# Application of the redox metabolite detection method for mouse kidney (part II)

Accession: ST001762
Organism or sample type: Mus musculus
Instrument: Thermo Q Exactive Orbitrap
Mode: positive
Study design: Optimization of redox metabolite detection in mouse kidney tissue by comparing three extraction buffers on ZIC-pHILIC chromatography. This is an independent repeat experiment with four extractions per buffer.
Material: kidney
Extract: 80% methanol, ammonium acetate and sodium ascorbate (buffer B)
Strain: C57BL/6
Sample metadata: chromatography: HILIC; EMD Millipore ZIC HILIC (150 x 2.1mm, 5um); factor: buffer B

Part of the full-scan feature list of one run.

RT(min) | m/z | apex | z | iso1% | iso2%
2.74 | 189.039 | 4.4e5 | - | - | -
2.74 | 161.044 | 3.8e5 | - | - | -
2.74 | 219.080 | 2.4e5 | - | - | -
2.74 | 846.755 | 2.1e5 | 1 | 54 | -
2.74 | 258.061 | 2.1e5 | - | - | -
2.74 | 249.060 | 1.9e5 | - | - | -
2.74 | 286.186 | 1.3e5 | - | - | -
2.74 | 370.134 | 1.0e5 | - | - | -
2.77 | 125.071 | 3.5e5 | - | - | -
2.77 | 184.024 | 3.1e5 | - | - | -
2.77 | 253.111 | 2.2e5 | - | - | -
2.77 | 898.786 | 1.9e5 | - | - | -
2.77 | 160.097 | 1.5e5 | - | - | -
2.77 | 281.222 | 1.1e5 | - | - | -
2.77 | 250.111 | 1.1e5 | - | - | -
2.77 | 150.112 | 8.3e4 | - | - | -
2.79 | 725.558 | 2.9e5 | - | - | -
2.79 | 269.095 | 2.3e5 | - | - | -
2.79 | 333.334 | 2.3e5 | - | - | -
2.79 | 294.118 | 2.1e5 | - | - | -
2.79 | 228.087 | 1.6e5 | - | - | -
2.79 | 216.050 | 1.2e5 | - | - | -
2.79 | 221.021 | 1.1e5 | - | - | -
2.79 | 221.036 | 1.1e5 | - | - | -
2.79 | 261.108 | 1.0e5 | - | - | -
2.81 | 256.073 | 2.5e5 | - | - | -
2.81 | 295.168 | 2.1e5 | - | - | -
2.81 | 153.091 | 1.1e5 | - | - | -
2.81 | 248.076 | 8.4e4 | - | - | -
2.84 | 266.087 | 2.2e5 | - | - | -
2.84 | 436.342 | 2.0e5 | - | - | -
2.86 | 874.786 | 5.2e5 | 1 | 66 | -
2.86 | 196.154 | 4.9e5 | - | - | -
2.86 | 89.060 | 3.1e5 | - | - | -
2.86 | 339.264 | 3.0e5 | - | - | -
2.86 | 192.032 | 1.7e5 | - | - | -
2.86 | 133.086 | 1.5e5 | - | - | -
2.86 | 267.207 | 1.3e5 | - | - | -
2.86 | 402.132 | 1.2e5 | - | - | -
2.86 | 926.816 | 1.2e5 | - | - | -
